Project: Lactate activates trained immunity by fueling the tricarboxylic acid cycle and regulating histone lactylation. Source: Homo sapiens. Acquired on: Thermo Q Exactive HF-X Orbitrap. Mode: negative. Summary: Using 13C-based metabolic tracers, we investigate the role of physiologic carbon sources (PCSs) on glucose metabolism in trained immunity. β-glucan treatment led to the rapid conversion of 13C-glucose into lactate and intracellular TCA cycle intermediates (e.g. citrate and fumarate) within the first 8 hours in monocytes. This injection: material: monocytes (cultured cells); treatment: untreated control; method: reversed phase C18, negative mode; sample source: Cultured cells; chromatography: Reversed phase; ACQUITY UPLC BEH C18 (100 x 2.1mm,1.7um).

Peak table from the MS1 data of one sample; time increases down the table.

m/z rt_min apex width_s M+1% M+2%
88.041 6.85 4.8e4 2 - -
101.981 6.85 9.2e3 103 - -
142.051 6.85 2.5e4 10 - -
141.020 6.85 9.0e3 326 - -
156.067 6.85 6.8e3 25 - -
146.966 6.86 1.3e5 2 - -
111.020 6.86 6.2e4 10 - -
127.015 6.86 3.3e4 6 - -
134.048 6.86 2.6e4 4 - -
113.025 6.86 1.5e4 222 - -
74.025 6.86 1.2e4 193 - -
133.107 6.86 1.1e4 208 - -
115.004 6.86 7.0e3 4 - -
75.009 6.86 1.2e5 4 - -
96.960 6.86 4.3e4 3 - -
124.041 6.86 4.2e4 3 - -
101.025 6.86 3.4e4 17 - -
116.072 6.86 3.3e4 12 - -
87.009 6.86 2.5e4 6 - -
85.030 6.86 7.6e3 6 - -
138.988 6.88 5.1e4 3 - -
119.035 6.88 3.8e4 11 - -
129.020 6.88 1.7e4 4 - -
98.025 6.88 7.2e3 123 - -
130.088 6.88 3.7e4 1 - -
84.991 6.88 3.0e4 4 - -
99.009 6.88 9.3e3 4 - -
133.015 6.89 6.1e3 3 - -
88.041 6.89 5.0e4 3 - -
71.014 6.89 9.5e3 7 - -
75.009 6.90 1.1e5 1 - -
85.030 6.90 6.8e3 6 - -
157.051 6.90 5.5e3 154 - -
115.004 6.91 5.3e3 4 - -
138.988 6.92 5.1e4 6 - -
134.048 6.92 2.7e4 10 - -
99.009 6.92 1.0e4 9 - -
151.062 6.92 6.8e3 4 - -
124.041 6.92 4.2e4 7 - -
126.031 6.92 3.3e4 9 - -
102.949 6.92 1.7e4 5 - -
118.942 6.92 6.0e3 87 - -
148.044 6.92 5.3e3 93 - -
75.009 6.93 1.1e5 2 - -
146.939 6.93 7.1e4 2 - -
76.970 6.94 1.3e4 2 - -
72.993 6.94 8.7e3 10 - -
122.976 6.94 5.3e3 20 - -
75.009 6.95 1.1e5 2 - -
115.004 6.95 5.7e3 1 - -
127.015 6.96 3.3e4 2 - -
71.014 6.96 8.0e3 6 - -
117.000 6.96 7.3e3 103 - -
75.009 6.97 1.1e5 3 - -
122.025 6.97 5.0e4 6 - -
143.035 6.97 8.6e3 9 - -
115.004 6.97 6.4e3 4 - -
146.966 6.98 1.1e5 6 - -
88.041 6.98 4.7e4 3 - -
135.032 6.98 7.1e3 56 - -
96.960 6.98 4.3e4 6 - -
152.979 7.00 1.6e4 81 - -
92.928 7.00 1.5e4 50 - -
71.014 7.00 9.3e3 2 - -
155.108 7.00 4.5e3 4 - -
75.009 7.01 1.1e5 3 - -
102.957 7.01 7.6e4 8 - -
110.976 7.01 5.4e4 12 - -
126.020 7.01 4.9e3 148 - -
146.939 7.01 6.9e4 6 - -
111.020 7.01 5.8e4 7 - -
129.976 7.01 5.5e4 9 - -
124.041 7.01 4.1e4 3 - -
146.966 7.02 1.2e5 2 - -
126.031 7.02 3.1e4 3 - -
104.954 7.02 2.5e4 17 - -
87.009 7.02 2.6e4 10 - -
76.970 7.02 1.5e4 9 - -
71.014 7.02 8.3e3 3 - -
94.981 7.04 3.8e4 15 - -
88.041 7.04 5.0e4 6 - -
138.988 7.04 5.0e4 6 - -
133.015 7.04 5.1e3 3 - -
96.960 7.05 4.4e4 3 - -
117.020 7.05 3.0e4 14 - -
142.051 7.05 2.5e4 12 - -
75.009 7.06 1.1e5 2 - -
111.020 7.06 5.7e4 4 - -
84.991 7.06 2.7e4 3 - -
129.020 7.06 1.9e4 13 5 -
102.949 7.06 1.7e4 9 - -
143.035 7.06 8.7e3 8 - -
124.041 7.07 4.3e4 2 - -
96.960 7.07 4.2e4 2 - -
115.004 7.07 6.6e3 3 - -
71.014 7.07 8.7e3 3 - -
122.025 7.08 5.2e4 11 - -
126.031 7.08 3.4e4 7 - -
87.009 7.08 2.4e4 2 - -
75.009 7.09 1.1e5 2 - -
